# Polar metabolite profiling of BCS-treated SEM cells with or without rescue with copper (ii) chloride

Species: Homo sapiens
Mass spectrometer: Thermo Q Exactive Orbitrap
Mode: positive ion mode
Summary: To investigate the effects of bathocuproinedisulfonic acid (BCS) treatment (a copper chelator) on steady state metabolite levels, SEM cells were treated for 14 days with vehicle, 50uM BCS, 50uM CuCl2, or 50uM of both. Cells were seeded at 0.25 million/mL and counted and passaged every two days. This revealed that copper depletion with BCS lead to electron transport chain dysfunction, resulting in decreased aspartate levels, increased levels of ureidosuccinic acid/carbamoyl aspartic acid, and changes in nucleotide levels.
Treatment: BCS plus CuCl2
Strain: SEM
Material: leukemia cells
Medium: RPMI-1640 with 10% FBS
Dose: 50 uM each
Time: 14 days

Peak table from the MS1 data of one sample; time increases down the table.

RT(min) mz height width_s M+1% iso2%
11.20 168.069 6.2e4 104 - -
11.23 124.087 2.5e5 373 - -
11.23 627.945 1.8e5 21 29 -
11.23 746.095 1.3e5 12 - -
11.23 206.113 1.0e5 29 - -
11.23 186.124 8.3e4 268 - -
11.23 260.197 7.5e4 15 - -
11.23 212.106 7.4e4 18 - -
11.25 243.026 1.8e5 11 - -
11.25 247.056 1.7e5 14 - -
11.25 280.066 1.2e5 22 - -
11.25 364.064 9.3e4 11 - -
11.25 538.084 6.8e4 8 - -
11.28 159.040 2.6e5 11 - -
11.28 303.047 2.2e5 14 21 -
11.28 312.092 1.3e5 14 - -
11.28 294.082 1.1e5 36 - -
11.28 706.010 1.1e5 8 - -
11.28 88.039 1.0e5 12 - -
11.28 322.076 1.0e5 17 - -
11.28 552.957 1.0e5 21 - -
11.28 153.993 9.5e4 20 - -
11.28 589.951 8.0e4 29 - -
11.28 284.098 7.1e4 36 - -
11.28 335.071 7.0e4 11 - -
11.28 116.034 7.0e4 9 - -
11.28 365.205 7.0e4 59 - -
11.30 258.061 3.2e5 12 - -
11.30 261.037 7.1e4 9 - -
11.33 377.165 1.1e5 123 - -
11.33 137.065 1.1e5 45 - -
11.33 215.006 8.5e4 9 - -
11.33 281.099 7.9e4 30 - -
11.35 317.047 2.3e5 12 - -
11.38 287.037 7.1e4 9 - -
11.40 252.992 1.3e5 27 - -
11.40 362.118 1.3e5 11 - -
11.40 319.112 1.1e5 11 - -
11.40 387.064 8.8e4 30 - -
11.40 744.079 8.3e4 11 - -
11.43 375.113 2.0e5 12 - -
11.43 360.113 1.9e5 12 - -
11.43 365.067 1.9e5 11 - -
11.43 248.076 1.8e5 14 - -
11.43 155.082 1.4e5 32 - -
11.43 307.065 1.2e5 11 - -
11.43 245.026 6.2e4 9 - -
11.48 181.008 2.0e5 27 - -
11.50 343.053 4.0e5 11 12 -
11.50 187.000 1.1e5 17 - -
11.50 631.166 1.1e5 8 - -
11.53 350.155 2.3e5 9 - -
11.53 363.150 2.1e5 9 - -
11.53 175.181 1.9e5 32 - -
11.53 287.087 7.6e4 9 - -
11.55 484.276 1.8e5 14 21 -
11.58 404.024 1.7e5 15 - -
11.58 236.124 1.4e5 17 - -
11.58 288.071 1.3e5 14 - -
11.58 246.985 6.3e4 27 - -
11.63 290.145 9.5e4 14 - -
11.66 128.954 6.6e4 21 - -
11.68 175.144 2.2e5 17 - -
11.68 340.079 9.1e4 8 - -
11.68 250.051 7.8e4 30 - -
11.71 146.165 3.7e5 23 - -
11.71 100.112 1.2e5 443 - -
11.71 370.166 6.6e4 132 - -
11.73 158.165 7.9e4 46 - -
11.76 364.098 2.1e5 12 - -
11.78 258.061 2.6e5 11 - -
11.81 170.092 4.8e5 125 9 -
11.81 347.071 3.4e5 12 - -
11.81 746.095 2.0e5 12 23 -
11.81 207.109 1.0e5 15 - -
11.81 254.996 9.7e4 15 - -
11.81 289.066 8.8e4 23 - -
11.81 368.059 6.6e4 11 - -
11.83 123.040 5.7e5 15 13 16
11.83 164.067 3.8e5 17 - -
11.83 228.975 2.8e5 12 - -
11.83 156.991 2.7e5 12 - -
11.83 141.051 2.6e5 18 - -
11.83 115.964 1.4e5 12 - -
11.83 230.971 1.2e5 11 - -
11.83 270.002 1.2e5 11 - -
11.83 236.051 1.0e5 12 - -
11.83 329.058 7.9e4 14 - -
11.83 139.988 7.8e4 8 - -
11.83 117.959 7.3e4 9 - -
11.83 211.003 6.5e4 11 - -
11.86 195.025 5.7e5 12 9 15
11.86 217.045 1.8e5 12 - -
11.86 213.035 1.3e5 11 - -
11.86 158.986 1.1e5 9 - -
11.86 212.055 7.2e4 14 - -
11.88 276.071 1.8e5 12 - -
11.88 264.071 1.1e5 17 - -
11.88 265.976 9.5e4 12 - -
11.88 281.026 8.4e4 14 - -
11.88 82.014 8.2e4 15 - -
11.91 619.162 7.9e5 14 21 8
11.91 675.079 2.7e5 12 21 48
11.91 117.113 2.4e5 18 - -
11.91 310.086 2.2e5 12 - -
11.91 613.154 2.1e5 14 32 -
11.91 641.146 1.1e5 12 - -
11.93 203.150 6.9e5 15 9 -
11.93 164.103 4.1e5 21 - -
11.93 277.102 2.9e5 11 - -
11.93 210.061 1.8e5 12 - -
11.93 590.088 1.4e5 12 - -
11.93 134.966 1.0e5 20 - -
11.93 259.093 7.0e4 9 - -
11.93 193.034 6.4e4 8 - -
11.96 215.016 4.7e5 11 - -
11.96 156.948 9.3e4 20 - -
11.96 230.990 6.3e4 8 - -
11.99 454.096 1.6e5 11 - -
11.99 208.093 6.4e4 27 - -
12.01 322.076 4.8e5 12 14 -
12.01 278.086 7.4e4 23 - -
12.04 263.087 6.1e5 12 10 -
12.04 319.076 9.8e4 11 - -
12.04 271.054 7.0e4 9 - -
12.04 208.045 6.5e4 18 - -
12.06 245.077 2.8e5 12 - -
12.06 249.072 2.7e5 12 - -
12.06 142.939 2.7e5 9 - -
12.06 164.920 1.2e5 12 - -
12.06 201.039 8.6e4 14 - -
12.06 285.069 6.2e4 9 - -
12.09 280.066 1.7e5 12 - -
12.09 262.888 9.2e4 6 - -
12.11 215.081 2.1e5 9 - -
12.11 621.934 8.6e4 8 - -
12.16 524.955 4.3e5 17 18 14
12.16 97.029 8.2e4 14 - -
12.16 566.922 7.6e4 17 - -
12.16 522.932 7.6e4 15 - -
12.16 990.911 6.3e4 11 - -
12.19 547.972 6.3e5 15 26 16
12.19 506.958 3.9e5 27 - -
12.19 444.030 3.1e5 24 13 -
12.19 528.940 1.3e5 14 - -
12.19 563.946 8.1e4 17 - -
12.19 565.979 7.9e4 15 - -
12.19 97.027 7.2e4 14 - -
12.19 546.938 7.1e4 17 - -
12.19 604.921 6.6e4 12 - -
12.21 523.971 3.5e5 18 18 -
12.21 528.926 1.4e5 20 35 -
12.21 698.966 1.2e5 11 - -
12.21 274.041 1.1e5 18 - -
12.21 561.966 9.3e4 15 - -
12.21 305.061 9.0e4 11 - -
12.21 569.951 8.9e4 14 - -
12.21 578.923 7.7e4 20 - -
12.21 537.898 6.7e4 17 - -
12.24 297.056 1.5e5 17 - -
12.24 256.030 1.4e5 17 - -
12.24 289.980 1.3e5 18 - -
12.24 236.998 1.0e5 18 - -
12.26 310.008 1.6e5 12 - -
12.26 294.082 1.5e5 18 - -
12.26 363.066 1.2e5 9 - -
12.26 292.982 1.1e5 12 - -
12.26 230.990 9.2e4 15 - -
12.26 176.995 9.0e4 12 - -
12.29 184.108 1.7e5 87 - -
12.29 175.180 1.7e5 58 - -
12.29 314.963 6.2e4 11 - -
12.37 322.992 3.3e5 18 - -
12.37 362.984 9.4e4 23 - -
12.37 405.007 6.2e4 23 - -
12.39 389.031 4.1e5 11 13 -
12.39 384.076 3.3e5 12 - -
12.39 341.002 2.0e5 20 - -
12.39 606.083 1.8e5 12 - -
12.39 411.013 6.5e4 11 - -
12.47 243.965 1.6e5 17 - -
12.47 112.051 7.0e4 8 - -
12.49 505.958 7.2e5 17 - -
12.49 235.092 1.9e5 24 - -
12.49 546.987 9.6e4 14 - -
12.49 543.959 7.2e4 15 - -
12.52 258.060 9.3e4 12 - -
12.54 507.961 1.1e5 18 - -
12.54 241.034 1.0e5 11 - -
12.54 112.051 1.0e5 29 - -
12.54 263.016 7.9e4 14 - -
12.57 163.133 1.8e5 522 - -
12.57 527.940 1.6e5 18 - -
12.57 536.914 6.6e4 17 - -
12.62 306.092 3.4e5 11 - -
12.62 344.048 1.1e5 11 - -
12.62 263.087 1.0e5 11 - -
12.65 328.074 3.8e5 11 - -
12.65 367.092 1.3e5 227 - -
12.67 189.160 4.7e5 17 11 -
